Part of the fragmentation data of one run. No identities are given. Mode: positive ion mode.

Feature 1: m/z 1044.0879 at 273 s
strong (>30%): 245.1099 827.4260
medium (5-30%): 244.1266 246.1128 373.1673 583.3210 828.4352 927.5131
weak (<5%): 247.1095 535.3255 829.4371 925.8816 926.4966 1044.0736

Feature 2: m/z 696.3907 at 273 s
strong (>30%): 200.1383 245.1113
medium (5-30%): 228.1318 246.1144 247.1176 342.1776 355.1671 455.2671 583.3245 584.3262 638.3512
weak (<5%): 201.1432 296.1916 555.3279

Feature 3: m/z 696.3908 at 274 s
strong (>30%): 245.1108
medium (5-30%): 200.1371 228.1319 246.1148 342.1787 455.2608 583.3183 584.3331 638.3494
weak (<5%): 201.1360 229.1369 308.1891 373.1671 555.3190

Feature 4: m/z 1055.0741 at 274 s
strong (>30%): 245.1106 827.4266
medium (5-30%): 246.1134 322.1385 325.1945 373.1768 486.2580 647.3137 828.4303 829.4313 865.4617 1043.5747 1055.0807
weak (<5%): 452.2394

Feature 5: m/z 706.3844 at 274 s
strong (>30%): 200.1378 228.1331 245.1129 306.1436
medium (5-30%): 129.0997 175.1058 199.1401 201.1429 227.1005 326.1668 342.1765 583.3070 631.3099 638.3438

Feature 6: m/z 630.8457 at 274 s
strong (>30%): 229.1520
medium (5-30%): 136.0742 187.1077 209.1042 211.1367 215.1013 230.1541 231.1638 237.1259 245.1116
weak (<5%): 118.0825 247.1046 530.1042 552.3100

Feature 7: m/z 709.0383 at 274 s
strong (>30%): 200.1384
medium (5-30%): 104.0505 155.1201 175.1065 183.1114 189.0665 199.1443 228.1338 229.1523 245.1095 306.1453 583.3213 631.3082 632.3105

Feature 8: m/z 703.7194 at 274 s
strong (>30%): 200.1382 245.1122
medium (5-30%): 169.1374 175.1061 199.1431 201.1365 228.1334 229.1363 246.1235 263.1339 306.1457 342.1744 583.3278 631.3106

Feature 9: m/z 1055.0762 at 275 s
strong (>30%): 245.1132 827.4278
medium (5-30%): 246.1146 322.1420 373.1687 583.3167 647.3017 648.3055 828.4366 905.4510 926.5007 1052.5410 1053.5483 1055.0682

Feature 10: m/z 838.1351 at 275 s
strong (>30%): 245.1117
medium (5-30%): 246.1145 395.2591 583.3210 584.3262 624.3799 635.3513 638.3541 653.3691 654.3653 827.4163
weak (<5%): 242.1443 244.1352 828.4405

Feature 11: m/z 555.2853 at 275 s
strong (>30%): 120.0800 223.1063
medium (5-30%): 121.0855 217.1277 219.1463 227.0993 245.1241 247.1408 248.1471 326.1663 471.2257 473.2339 544.2888 548.2679

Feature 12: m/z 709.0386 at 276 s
strong (>30%): 200.1371 228.1307
medium (5-30%): 171.1540 175.1101 183.1137 201.1348 245.1159 342.1753 540.2969 564.5490 583.3276 584.3215 631.3147 633.3310

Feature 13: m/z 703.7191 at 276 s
strong (>30%): 200.1389 228.1344 245.1128
medium (5-30%): 155.1168 197.1261 201.1362 246.1194 325.1867 373.1748 395.2639 425.2128 455.2490 583.3347 584.3210

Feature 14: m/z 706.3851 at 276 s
strong (>30%): 200.1391 228.1315 245.1125
medium (5-30%): 104.0502 171.1447 175.1062 183.1130 201.1312 229.1394 230.1373 246.1179 306.1399 631.3102 632.3306

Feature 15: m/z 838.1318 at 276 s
strong (>30%): 245.1101
medium (5-30%): 246.1143 583.3167 584.3170 638.3525 653.3580 654.3665 827.4370
weak (<5%): 247.1186 342.1820 355.1648 455.2634 624.3644 828.4273

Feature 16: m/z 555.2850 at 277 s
strong (>30%): 120.0787 223.1054 326.1676
medium (5-30%): 121.0800 217.1286 219.1466 227.1018 245.1188 247.1467 248.1497 415.2355 471.2205 542.2522 548.2698

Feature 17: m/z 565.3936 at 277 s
strong (>30%): 565.3940
medium (5-30%): 116.0715 120.0775 158.0907 219.1500 449.2191 547.3918
weak (<5%): 185.0863 199.1059 213.9912 223.1082 227.0916 229.1540 494.3329

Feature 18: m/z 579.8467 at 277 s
strong (>30%): 243.1711
medium (5-30%): 91.0549 103.0510 124.0376 146.1203 199.1075 201.1266 244.1676 248.1229 253.1567 312.1459 323.1867 461.2851
weak (<5%): 187.0828

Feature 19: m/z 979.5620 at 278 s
strong (>30%): 244.1287 583.3146 584.3258 698.3853 699.3895
medium (5-30%): 226.1167 227.0973 245.1125 357.2044 535.3084 682.3800 700.3942 797.4609 979.5760

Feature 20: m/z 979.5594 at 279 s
strong (>30%): 244.1244 583.3239 698.3839 699.3854
medium (5-30%): 226.1105 227.1068 246.1263 357.2117 455.2649 584.3173 585.3325 653.3602 681.3633 865.4904

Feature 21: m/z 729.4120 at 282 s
strong (>30%): 200.1359 228.1313 344.1784
medium (5-30%): 171.1430 227.1018 314.1860 326.1665 342.1854 343.1765 345.1825 456.2605 583.3176 584.3095 585.3326

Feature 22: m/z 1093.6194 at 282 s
strong (>30%): 344.1825 926.5016
medium (5-30%): 140.0686 243.1372 244.1203 259.1359 345.1818 346.1830 472.2312 927.4963 928.5322 997.1978 1025.6202 1091.8907

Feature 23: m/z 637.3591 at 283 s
strong (>30%): 243.1689
medium (5-30%): 101.0756 136.0756 173.1293 187.1071 197.1745 200.1387 229.1480 244.1685 297.1313 309.1295 381.2025 460.1708 621.3309

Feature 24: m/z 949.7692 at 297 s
strong (>30%): 245.1136
medium (5-30%): 105.0304 231.0822 235.1473 246.1100 247.1205 300.1871 373.1747 453.2480 486.2603 583.3225 584.3280 609.3485 638.3575

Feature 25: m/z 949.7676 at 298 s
strong (>30%): 245.1098
medium (5-30%): 246.1093 300.1903 453.2413 583.3196 827.4404 829.4185
weak (<5%): 185.0928 242.1423 247.1050 350.1703 554.3426 638.3554 707.3703

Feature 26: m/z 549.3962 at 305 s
strong (>30%): 549.4025
medium (5-30%): 102.0662 175.1145 205.1528 229.1531 239.1357 337.2556 339.2681 408.2859 453.2499 496.3511 531.3956
weak (<5%): 310.2174 319.2435

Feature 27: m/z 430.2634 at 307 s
strong (>30%): 430.2620
medium (5-30%): 171.1129 182.1084 184.1124 193.0303 199.1410 211.1416 216.1351 246.1430 268.1686 297.1085 297.2016 353.2410 371.2505

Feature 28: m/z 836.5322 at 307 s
strong (>30%): 429.2588
medium (5-30%): 430.2625 431.2660 447.2700 448.2715
weak (<5%): 353.2445 354.2451 371.2553 390.2749 836.5287

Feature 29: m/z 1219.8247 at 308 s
strong (>30%): 353.2463 389.2673 813.5513 814.5507
medium (5-30%): 335.2346 354.2447 371.2559 390.2686 407.2784 408.2787 795.5383 796.5485 815.5596
weak (<5%): 372.2612

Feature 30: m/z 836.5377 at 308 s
strong (>30%): 429.2612
medium (5-30%): 430.2646 447.2712 448.2769
weak (<5%): 353.2461 389.2648 431.2670 836.5350

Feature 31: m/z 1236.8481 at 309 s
strong (>30%): 424.3022
medium (5-30%): 353.2414 389.2656 407.2752 425.3058 429.2549 813.5512 814.5531 830.5726 831.5757 835.5327
weak (<5%): 426.3074 815.5511 832.5861

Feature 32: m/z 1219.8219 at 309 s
strong (>30%): 353.2491 389.2681 407.2802 813.5574 814.5610
medium (5-30%): 335.2371 354.2537 371.2568 390.2689 408.2818 795.5483 796.5475 815.5615
weak (<5%): 372.2569

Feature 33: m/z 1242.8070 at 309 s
strong (>30%): 425.3102 429.2619 835.5339 836.5366
medium (5-30%): 389.2652 407.2782 424.3066 426.3096 430.2651 447.2693 814.5558 815.5524 831.5936 837.5424

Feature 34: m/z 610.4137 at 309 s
strong (>30%): 353.2459 371.2563 389.2701
medium (5-30%): 204.1221 206.0862 209.1291 271.1715 297.1766 317.2180 335.2388 354.2476 372.2609 390.2675 429.2755

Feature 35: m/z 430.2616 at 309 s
strong (>30%): 353.2393 354.2476 430.2665
medium (5-30%): 135.0800 153.0064 155.1140 201.1531 206.1154 210.1292 223.0721 227.1457 237.1765 251.0619 253.2020

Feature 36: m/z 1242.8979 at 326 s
strong (>30%): 426.3184 817.5807 818.5849 834.6072 835.6102
medium (5-30%): 373.2695 427.3217 819.5872 836.6113 839.5615
weak (<5%): 355.2582 374.2728 428.3239 799.5665

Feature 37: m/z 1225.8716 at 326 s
strong (>30%): 373.2704 817.5748 818.5785
medium (5-30%): 355.2605 374.2738 391.2820 799.5641 800.5677 819.5814
weak (<5%): 356.2628 781.5566

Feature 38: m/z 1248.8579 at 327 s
strong (>30%): 426.3165 427.3219 431.2733 839.5543 840.5596
medium (5-30%): 373.2714 428.3220 432.2699 817.5739 818.5771 819.5821 820.5823 835.5969 841.5560

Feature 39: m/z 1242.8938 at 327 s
strong (>30%): 426.3170 817.5769 818.5786 834.6021
medium (5-30%): 373.2703 427.3201 819.5836 835.6052 836.6054 839.5591
weak (<5%): 355.2590 374.2754 428.3242 799.5663

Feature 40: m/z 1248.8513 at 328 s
strong (>30%): 431.2726 818.5800 839.5606 840.5632
medium (5-30%): 373.2726 426.3183 427.3230 428.3233 432.2766 817.5762 819.5884 835.6080 836.6140 841.5635

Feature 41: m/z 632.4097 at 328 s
strong (>30%): 355.2582 373.2691
medium (5-30%): 356.2639 374.2739 375.2752 431.2710 447.2336 465.2520
weak (<5%): 137.0578 223.0908 391.2691 428.2540 432.2791 466.2553

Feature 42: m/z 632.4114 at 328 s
strong (>30%): 355.2597 356.2625 373.2681
medium (5-30%): 225.1035 374.2712 431.2679 447.2380 465.2495 483.2527
weak (<5%): 337.2615 357.2643 375.2799 410.2547 632.4055

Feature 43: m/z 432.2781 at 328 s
strong (>30%): 432.2769
medium (5-30%): 227.1701 411.2150 429.2184 430.2400
weak (<5%): 145.0901 164.1118 228.1800 249.1846 356.2554 377.2351 413.2154 413.2728 414.2381

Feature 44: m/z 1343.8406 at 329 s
strong (>30%): 839.5616 840.5649
medium (5-30%): 841.5710
weak (<5%): 366.1467 431.2787 842.5674 937.5333 1187.0854

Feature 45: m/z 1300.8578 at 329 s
strong (>30%): 839.5616 840.5606
medium (5-30%): 431.2726 489.2355 841.5704 897.5222
weak (<5%): 432.2762 483.3414 484.2711 892.5539 894.5501

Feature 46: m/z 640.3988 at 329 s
strong (>30%): 355.2628 356.2612 373.2692
medium (5-30%): 115.0789 155.0996 169.1253 171.0997 215.1745 234.0578 235.1282 431.2856 463.2026 464.2172 555.2778

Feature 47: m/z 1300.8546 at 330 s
strong (>30%): 839.5607 840.5623
medium (5-30%): 431.2777 489.2163 841.5583 892.5547 897.5204
weak (<5%): 432.2923 433.2740 487.2060 489.2688 834.6058 837.5618 893.5593

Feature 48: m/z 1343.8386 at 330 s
strong (>30%): 839.5648 840.5678
medium (5-30%): 432.2867 839.4461 841.5511 937.5289 1023.7674
weak (<5%): 108.0394 431.2743 475.3283 527.3497 530.2405 602.3262 729.1921

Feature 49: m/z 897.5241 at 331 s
strong (>30%): 431.2690 489.2301 490.2336
medium (5-30%): 113.0629 136.0740 138.0574 327.0700 432.2707 433.2781 453.2632 487.2237 491.2241 493.2333 897.5203

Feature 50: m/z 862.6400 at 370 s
strong (>30%): 369.2760 387.2864 440.3344
medium (5-30%): 370.2793 388.2891 405.2978 406.3010 423.3083 441.3372 445.2900
weak (<5%): 337.2520 389.2940 424.3129 845.6115

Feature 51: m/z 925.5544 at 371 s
strong (>30%): 503.2477 922.0081
medium (5-30%): 445.2890 446.2917 504.2526 505.2472 506.2593 507.2624 923.0079 924.0182
weak (<5%): 387.2867 447.2898 501.2347 503.1875

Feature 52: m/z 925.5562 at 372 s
strong (>30%): 503.2466 922.0038
medium (5-30%): 445.2889 446.2906 504.2513 505.2430 506.2438 923.0017 924.0067
weak (<5%): 84.0822 158.0886 387.2865 501.2227 501.2612

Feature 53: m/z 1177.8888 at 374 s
strong (>30%): 357.2780 375.2887 785.5950 786.5985
medium (5-30%): 358.2821 376.2924 393.2995 767.5852 768.5872 787.6022
weak (<5%): 339.2670 359.2832 788.6039

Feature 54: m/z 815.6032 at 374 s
strong (>30%): 369.2763 387.2864
medium (5-30%): 337.2518 357.2756 358.2813 370.2767 388.2909 405.2974
weak (<5%): 199.1487 259.1687 319.2401 371.2821 385.2724 389.2977

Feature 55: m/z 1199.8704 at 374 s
strong (>30%): 415.2819 807.5770 808.5798
medium (5-30%): 416.2849 433.2919 809.5844
weak (<5%): 417.2856 434.2957 810.5818

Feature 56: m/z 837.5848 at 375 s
strong (>30%): 445.2909 446.2916
medium (5-30%): 369.2770 370.2755 387.2946 388.2930 411.1954 415.2078 415.2878
weak (<5%): 429.1939 441.3466 443.2775 447.2337 463.3212

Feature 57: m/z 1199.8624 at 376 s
strong (>30%): 415.2797 807.5729 808.5762
medium (5-30%): 416.2840 433.2908 809.5786
weak (<5%): 417.2851 434.2935 810.5825

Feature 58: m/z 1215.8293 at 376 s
strong (>30%): 431.2538 823.5375 824.5433
medium (5-30%): 432.2560 825.5404
weak (<5%): 433.2500 826.5470 1215.8375

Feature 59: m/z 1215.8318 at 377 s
strong (>30%): 823.5336 824.5380
medium (5-30%): 431.2544 432.2570 825.5371
weak (<5%): 433.2514 826.5361 827.5271

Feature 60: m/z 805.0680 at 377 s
strong (>30%): 415.2781
medium (5-30%): 357.2757 410.3240 416.2827 433.2894
weak (<5%): 358.2814 375.2855 434.2922 608.4169 608.9186

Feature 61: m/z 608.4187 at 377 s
strong (>30%): 357.2758
medium (5-30%): 147.1121 215.1646 221.1507 339.2659 340.2664 358.2814 449.2544 608.4121
weak (<5%): 151.1539 175.1485 375.2879 378.2474 421.2755

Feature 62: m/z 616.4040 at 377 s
strong (>30%): 357.2741
medium (5-30%): 195.1004 215.1730 221.1507 223.0952 225.0747 225.1098 339.2594 358.2800 375.2836 411.1962 430.2078 465.2272 613.3377

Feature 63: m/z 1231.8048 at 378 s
strong (>30%): 839.5100 840.5087
medium (5-30%): 445.2931 837.5280 838.5018 841.4980 842.5226 843.5025
weak (<5%): 186.0662 199.1794 376.2847 836.4785 996.5504 1123.7928

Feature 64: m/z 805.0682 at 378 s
strong (>30%): 415.2825
medium (5-30%): 357.2791 410.3288 416.2867 433.2923
weak (<5%): 358.2824 375.2916 413.2657 434.2971 608.4253 608.9205

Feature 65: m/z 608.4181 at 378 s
strong (>30%): 357.2780
medium (5-30%): 215.1828 358.2809 359.2856 449.2571
weak (<5%): 135.0895 243.2105 375.2759 385.2642 431.2405 467.2624 468.2828 579.0401 608.4108

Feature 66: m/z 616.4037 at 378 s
strong (>30%): 357.2768
medium (5-30%): 225.0723 321.2547 340.2675 358.2695 411.2032 429.2059
weak (<5%): 99.0433 223.0924 237.1091 247.1673 360.2913 375.2813 415.2815

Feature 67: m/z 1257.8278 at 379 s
strong (>30%): 473.2375 475.2355
medium (5-30%): 474.2414 476.2372 865.5321 866.5413 867.5339 868.5332
weak (<5%): 471.2181

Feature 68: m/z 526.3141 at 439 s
strong (>30%): 184.0709
medium (5-30%): 88.0355 98.9848 104.1012 123.0387 155.0050 195.0921 207.0970 267.1151 269.1398 291.1363 341.2997 342.3047 430.2948

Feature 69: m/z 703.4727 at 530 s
strong (>30%): 184.0714 703.4723
medium (5-30%): 185.0768 209.0786 335.2165 391.2411
weak (<5%): 86.0931 123.0403 137.0522 223.0956 253.1048 256.1203 312.1534 385.1796

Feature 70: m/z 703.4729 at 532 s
strong (>30%): 184.0732 703.4742
medium (5-30%): 195.0964 211.0916 335.2151 336.2232
weak (<5%): 123.0434 185.0804 197.0874 255.1260 277.1405 329.1430 341.1599 391.2471

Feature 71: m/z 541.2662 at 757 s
strong (>30%): 264.2644
medium (5-30%): 123.0417 137.0553 181.0833 193.0778 207.0608 237.1068 239.0912 251.1227 255.1205 265.2687 309.1721 335.1760 337.1164

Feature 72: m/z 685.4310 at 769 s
strong (>30%): 685.4337
medium (5-30%): 124.0445 137.0541 181.0787 197.0769 203.0233 207.0604 253.1023 255.1203 294.1304 309.1718 311.1419 325.1405 341.1562

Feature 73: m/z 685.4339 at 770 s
strong (>30%): 685.4332
medium (5-30%): 195.0943
weak (<5%): 103.0106 137.0585 179.0692 181.0798 193.0820 235.1312 295.1117 321.1585 329.1514 365.1114 367.1687 369.1484

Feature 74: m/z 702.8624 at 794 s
strong (>30%): 226.9504
medium (5-30%): 124.0861 158.9585 184.0681 187.0844 294.9444 362.9232
weak (<5%): 96.9216 146.9996 227.9519 329.1509 413.2279 431.9105 440.2615

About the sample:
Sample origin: Mus musculus
MS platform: maXis
Preparation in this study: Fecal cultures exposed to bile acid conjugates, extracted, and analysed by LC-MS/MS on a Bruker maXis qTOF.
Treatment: Gly-conjugated bile acid
Material: fecal culture
Method: LC-MS maXis
Dose: 50 uM
Title: Fecul Cultures with Microbially Conjugated Bile Acids
MassIVE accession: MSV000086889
